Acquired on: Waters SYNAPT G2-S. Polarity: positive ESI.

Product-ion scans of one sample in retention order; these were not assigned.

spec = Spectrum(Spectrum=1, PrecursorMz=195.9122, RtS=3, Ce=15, m_z=[114.015, 118.920, 119.924, 130.975, 138.953, 148.906, 154.122, 165.071, 170.033], y=[44, 40, 27, 66, 29, 42, 46, 32, 100])

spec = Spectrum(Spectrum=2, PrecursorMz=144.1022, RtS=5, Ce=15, m_z=[144.102], y=[100])

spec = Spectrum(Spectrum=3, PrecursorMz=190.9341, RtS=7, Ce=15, m_z=[104.975, 107.051, 130.091, 131.925, 132.909, 146.054, 149.831, 152.096, 159.031, 184.027], y=[50, 44, 69, 42, 48, 69, 44, 50, 46, 100])

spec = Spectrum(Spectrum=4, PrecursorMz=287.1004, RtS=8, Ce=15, m_z=[132.905, 148.924, 167.913, 180.920, 192.869, 209.876, 226.948, 227.881, 227.922, 250.897], y=[40, 14, 17, 18, 21, 100, 29, 53, 12, 18])

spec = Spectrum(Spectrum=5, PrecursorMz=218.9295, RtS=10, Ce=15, m_z=[106.070, 150.916, 152.024, 157.116, 163.047, 171.148, 171.186, 189.918, 190.159, 197.770], y=[67, 60, 52, 50, 52, 60, 60, 100, 80, 88])

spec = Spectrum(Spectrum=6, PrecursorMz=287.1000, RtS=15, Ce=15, m_z=[132.057, 151.882, 206.867, 209.875, 210.229, 210.876, 211.870, 217.954, 227.885, 269.717], y=[17, 14, 12, 100, 9, 11, 9, 12, 17, 17])

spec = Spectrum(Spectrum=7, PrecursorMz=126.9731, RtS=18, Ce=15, m_z=[102.521, 109.748, 117.139, 122.597, 124.676], y=[67, 100, 49, 54, 93])

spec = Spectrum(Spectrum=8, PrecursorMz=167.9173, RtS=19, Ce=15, m_z=[103.275], y=[100])

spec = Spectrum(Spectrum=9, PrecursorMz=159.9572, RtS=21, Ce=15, m_z=[136.022, 141.306], y=[100, 68])

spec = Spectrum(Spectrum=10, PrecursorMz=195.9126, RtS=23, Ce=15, m_z=[112.840, 118.918, 133.908, 138.962, 147.990, 150.920, 169.051, 170.123, 183.963, 184.115], y=[56, 43, 31, 47, 100, 54, 27, 31, 43, 43])

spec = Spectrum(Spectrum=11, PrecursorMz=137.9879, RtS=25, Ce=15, m_z=[124.797], y=[100])

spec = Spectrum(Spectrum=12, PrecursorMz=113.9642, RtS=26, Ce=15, m_z=[103.307, 109.774], y=[100, 35])

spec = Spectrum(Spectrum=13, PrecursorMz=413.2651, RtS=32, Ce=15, m_z=[212.918, 235.843, 247.845, 249.839, 264.799, 269.948, 286.746, 302.177, 310.782, 355.403], y=[57, 55, 68, 57, 48, 46, 61, 55, 57, 100])

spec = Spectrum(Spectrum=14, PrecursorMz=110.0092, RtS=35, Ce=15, m_z=[106.283], y=[100])

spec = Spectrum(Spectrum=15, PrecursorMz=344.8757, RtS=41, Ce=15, m_z=[169.981, 180.904, 184.910, 186.915, 196.871, 196.878, 202.987, 212.853, 218.855, 262.849], y=[42, 42, 42, 100, 76, 68, 33, 53, 33, 43])

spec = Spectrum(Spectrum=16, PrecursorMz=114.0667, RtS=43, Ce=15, m_z=[100.945, 102.006, 102.109, 103.039, 104.041, 104.142, 106.995, 108.921, 110.842, 114.067], y=[4, 2, 3, 2, 2, 4, 3, 2, 4, 100])

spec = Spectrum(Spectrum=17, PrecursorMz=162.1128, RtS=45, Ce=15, m_z=[102.082, 102.088, 102.092, 103.041, 122.093, 148.900, 162.111, 162.116], y=[59, 39, 100, 79, 31, 39, 41, 79])

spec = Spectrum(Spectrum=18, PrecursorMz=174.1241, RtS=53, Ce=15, m_z=[113.026, 127.051, 129.068, 130.066, 131.063, 131.069, 132.044, 136.049, 150.835, 158.068], y=[37, 28, 50, 100, 47, 34, 37, 28, 24, 32])

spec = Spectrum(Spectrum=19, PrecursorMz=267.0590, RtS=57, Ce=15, m_z=[110.072, 141.037, 150.018, 164.087, 173.868, 180.034, 195.073, 202.018, 219.052, 260.226], y=[100, 62, 44, 75, 51, 57, 52, 59, 49, 46])

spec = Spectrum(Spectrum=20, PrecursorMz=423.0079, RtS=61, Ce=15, m_z=[124.990, 125.994, 126.971, 136.933, 140.986, 150.972, 156.980, 186.020, 186.991, 277.090], y=[100, 17, 20, 13, 25, 12, 10, 11, 32, 16])

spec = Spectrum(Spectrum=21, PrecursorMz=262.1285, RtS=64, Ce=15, m_z=[121.077, 130.055, 132.077, 164.036, 172.099, 173.045, 189.076, 206.101, 248.029, 262.125], y=[81, 89, 83, 68, 64, 70, 72, 66, 100, 98])

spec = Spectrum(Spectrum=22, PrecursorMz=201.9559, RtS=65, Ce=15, m_z=[114.971, 117.055, 118.066, 122.094, 127.087, 130.067, 132.015, 160.100, 161.078, 175.097], y=[68, 53, 63, 66, 57, 87, 64, 72, 94, 100])

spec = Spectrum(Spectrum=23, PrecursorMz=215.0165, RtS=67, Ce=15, m_z=[104.864, 106.074, 114.074, 118.918, 124.836, 139.003, 168.991, 177.098, 181.968, 199.112], y=[47, 45, 45, 38, 100, 90, 64, 69, 59, 69])

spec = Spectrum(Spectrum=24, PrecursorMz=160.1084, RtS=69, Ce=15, m_z=[100.076, 117.045, 134.050, 134.083, 160.108], y=[100, 43, 18, 12, 70])

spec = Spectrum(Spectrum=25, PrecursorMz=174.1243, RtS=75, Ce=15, m_z=[110.884, 118.050, 120.084, 123.065, 125.070, 131.088, 147.982, 166.844, 168.855, 174.124], y=[24, 12, 13, 12, 16, 19, 13, 17, 16, 100])

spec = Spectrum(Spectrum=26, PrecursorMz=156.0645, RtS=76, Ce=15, m_z=[100.052, 103.055, 104.056, 113.024, 113.965, 139.001, 139.006, 142.064], y=[46, 41, 39, 27, 100, 47, 31, 34])

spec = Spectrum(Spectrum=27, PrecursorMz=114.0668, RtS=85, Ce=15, m_z=[114.064], y=[100])

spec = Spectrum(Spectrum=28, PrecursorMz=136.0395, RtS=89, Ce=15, m_z=[109.007, 117.057, 119.038], y=[85, 100, 81])

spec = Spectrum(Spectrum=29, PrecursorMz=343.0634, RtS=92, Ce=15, m_z=[108.046, 109.050, 110.023, 142.067, 168.036, 173.128, 181.982, 239.106, 312.126, 343.065], y=[67, 100, 57, 45, 45, 52, 55, 49, 49, 73])

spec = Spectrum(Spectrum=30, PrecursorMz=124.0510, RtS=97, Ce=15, m_z=[124.051, 124.089], y=[100, 28])

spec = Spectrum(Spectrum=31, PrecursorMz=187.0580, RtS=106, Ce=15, m_z=[111.026, 113.965, 122.058, 128.045, 130.069, 142.126, 144.032, 144.071, 149.999, 160.080], y=[100, 94, 65, 59, 50, 57, 76, 59, 54, 52])

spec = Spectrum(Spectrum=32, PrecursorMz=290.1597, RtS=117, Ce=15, m_z=[100.023, 107.050, 121.027, 137.062, 144.101, 150.094, 158.059, 159.062, 168.981, 173.075], y=[74, 66, 96, 71, 62, 64, 100, 63, 57, 57])

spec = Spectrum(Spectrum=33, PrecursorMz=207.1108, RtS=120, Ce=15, m_z=[104.051, 121.077, 132.045, 133.048, 147.091, 160.040, 161.043, 178.050, 207.113], y=[10, 4, 100, 12, 4, 32, 5, 5, 5])

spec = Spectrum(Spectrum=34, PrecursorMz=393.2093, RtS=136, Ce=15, m_z=[393.210], y=[100])

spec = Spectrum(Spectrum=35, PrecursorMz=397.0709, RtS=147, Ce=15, m_z=[174.024, 175.109, 175.114, 192.035, 199.025, 218.011, 221.080, 225.111, 339.142, 383.140], y=[100, 14, 16, 9, 13, 26, 70, 16, 10, 12])

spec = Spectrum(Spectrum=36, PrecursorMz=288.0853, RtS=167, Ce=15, m_z=[105.072, 107.050, 130.066, 142.066, 144.082, 149.064, 160.992, 170.061, 195.092, 288.088], y=[67, 86, 93, 84, 100, 61, 77, 91, 69, 76])

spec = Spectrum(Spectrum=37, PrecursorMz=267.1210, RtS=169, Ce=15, m_z=[132.864, 147.010, 147.984, 154.062, 163.007, 168.059, 182.012, 192.987, 197.083, 255.072], y=[15, 11, 100, 11, 34, 11, 10, 11, 21, 13])

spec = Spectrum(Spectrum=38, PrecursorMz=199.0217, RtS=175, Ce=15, m_z=[119.087, 130.077, 131.050, 132.994, 142.103, 144.089, 146.072, 154.065, 155.057, 157.100], y=[43, 61, 47, 47, 78, 67, 45, 55, 45, 100])

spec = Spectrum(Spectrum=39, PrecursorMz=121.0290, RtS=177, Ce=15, m_z=[102.895, 109.099, 115.013, 115.950, 116.886, 116.953, 121.029], y=[66, 45, 100, 61, 84, 66, 74])

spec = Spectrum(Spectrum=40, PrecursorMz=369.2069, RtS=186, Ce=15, m_z=[134.069, 151.123, 189.092, 247.166, 248.167, 248.178, 267.053, 291.194, 314.958, 369.208], y=[4, 3, 9, 4, 4, 5, 6, 6, 4, 100])

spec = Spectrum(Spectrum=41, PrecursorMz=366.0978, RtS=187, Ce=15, m_z=[107.085, 112.993, 155.088, 157.051, 173.130, 189.867, 193.055, 193.123, 291.194, 316.064], y=[45, 47, 43, 44, 53, 53, 60, 57, 100, 52])

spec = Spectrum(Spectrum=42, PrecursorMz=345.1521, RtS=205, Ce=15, m_z=[104.064, 105.071, 131.051, 158.011, 209.108, 229.141, 248.117, 319.133, 337.162, 345.151], y=[2, 1, 1, 1, 1, 2, 1, 1, 1, 100])

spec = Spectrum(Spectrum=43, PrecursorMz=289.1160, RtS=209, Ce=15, m_z=[117.130, 129.070, 134.042, 190.045, 201.097, 202.081, 259.846, 262.731, 266.250, 289.115], y=[32, 23, 42, 37, 20, 23, 31, 21, 36, 100])

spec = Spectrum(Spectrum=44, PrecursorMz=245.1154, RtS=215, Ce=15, m_z=[104.066, 109.064, 128.063, 130.067, 152.061, 158.098, 159.116, 179.080, 212.870, 236.945], y=[63, 67, 62, 75, 54, 59, 52, 100, 60, 54])

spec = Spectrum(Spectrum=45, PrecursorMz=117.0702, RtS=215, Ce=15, m_z=[117.073], y=[100])

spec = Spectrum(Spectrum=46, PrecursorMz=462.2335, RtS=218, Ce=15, m_z=[160.989, 194.120, 224.049, 226.082, 227.129, 261.066, 269.168, 274.130, 444.220, 462.234], y=[14, 9, 8, 9, 9, 10, 9, 9, 11, 100])

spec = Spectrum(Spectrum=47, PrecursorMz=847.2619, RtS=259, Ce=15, m_z=[355.115, 417.114, 435.126, 436.130, 437.132], y=[4, 7, 100, 22, 5])

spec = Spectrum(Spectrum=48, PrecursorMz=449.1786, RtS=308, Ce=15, m_z=[159.116, 183.101, 234.094, 276.160, 277.145, 297.186, 307.251, 376.896, 382.838, 449.179], y=[33, 34, 34, 44, 36, 44, 33, 39, 36, 100])

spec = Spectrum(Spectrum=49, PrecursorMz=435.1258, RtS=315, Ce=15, m_z=[171.138, 189.094, 241.092, 259.099, 293.230, 316.795, 325.104, 325.110, 423.794, 435.131], y=[30, 29, 34, 41, 34, 39, 40, 40, 37, 100])

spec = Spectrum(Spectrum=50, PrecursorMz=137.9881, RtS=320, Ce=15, m_z=[103.123], y=[100])

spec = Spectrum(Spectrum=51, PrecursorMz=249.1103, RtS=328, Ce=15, m_z=[105.072, 109.995, 132.905, 149.908, 150.913, 167.919, 168.920, 168.927, 185.928, 190.933], y=[13, 17, 65, 100, 25, 36, 12, 10, 26, 18])

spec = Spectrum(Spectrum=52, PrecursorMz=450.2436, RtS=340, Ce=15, m_z=[174.009, 201.003, 204.992, 205.051, 209.836, 218.028, 276.162, 300.855, 391.357, 450.243], y=[4, 3, 4, 5, 5, 3, 3, 3, 3, 100])

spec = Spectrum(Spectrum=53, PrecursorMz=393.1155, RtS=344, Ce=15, m_z=[145.101, 147.107, 170.108, 174.154, 180.104, 191.109, 192.109, 237.163, 277.134, 325.044], y=[50, 26, 32, 27, 45, 100, 26, 43, 25, 28])

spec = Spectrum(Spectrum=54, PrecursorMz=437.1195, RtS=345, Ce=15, m_z=[128.987, 144.958, 162.094, 219.043, 227.013, 230.041, 247.066, 263.128, 306.093, 396.797], y=[54, 54, 57, 59, 64, 100, 51, 68, 59, 54])

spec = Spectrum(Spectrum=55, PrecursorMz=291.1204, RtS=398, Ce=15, m_z=[105.071, 145.101, 151.114, 159.117, 168.105, 176.996, 202.168, 207.071, 217.058, 251.096], y=[100, 62, 84, 56, 61, 60, 79, 66, 55, 90])

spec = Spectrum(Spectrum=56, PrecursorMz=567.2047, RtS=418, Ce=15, m_z=[175.111, 276.228, 356.295, 391.174, 391.244, 392.179, 393.299, 402.245, 452.247, 567.209], y=[8, 7, 6, 100, 15, 30, 5, 14, 6, 19])

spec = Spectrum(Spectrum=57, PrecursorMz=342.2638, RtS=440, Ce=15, m_z=[129.067, 153.069, 159.119, 169.101, 187.148, 213.068, 218.910, 263.130, 283.190, 301.077], y=[89, 89, 85, 100, 87, 98, 80, 93, 100, 76])

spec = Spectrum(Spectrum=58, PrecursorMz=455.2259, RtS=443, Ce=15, m_z=[105.070, 118.073, 119.085, 121.102, 139.115, 145.064, 145.104, 161.133, 200.074, 281.246], y=[73, 59, 82, 84, 100, 76, 58, 68, 72, 66])

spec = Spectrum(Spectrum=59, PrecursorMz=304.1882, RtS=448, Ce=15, m_z=[117.071, 119.086, 121.064, 131.088, 142.965, 143.086, 163.069, 174.984, 177.004, 190.087], y=[68, 73, 64, 55, 80, 68, 91, 52, 100, 59])

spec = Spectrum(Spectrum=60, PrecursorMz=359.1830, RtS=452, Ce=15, m_z=[103.055, 113.059, 127.058, 154.076, 197.134, 199.108, 199.149, 234.834, 271.136, 299.237], y=[85, 97, 92, 69, 77, 72, 77, 77, 77, 100])
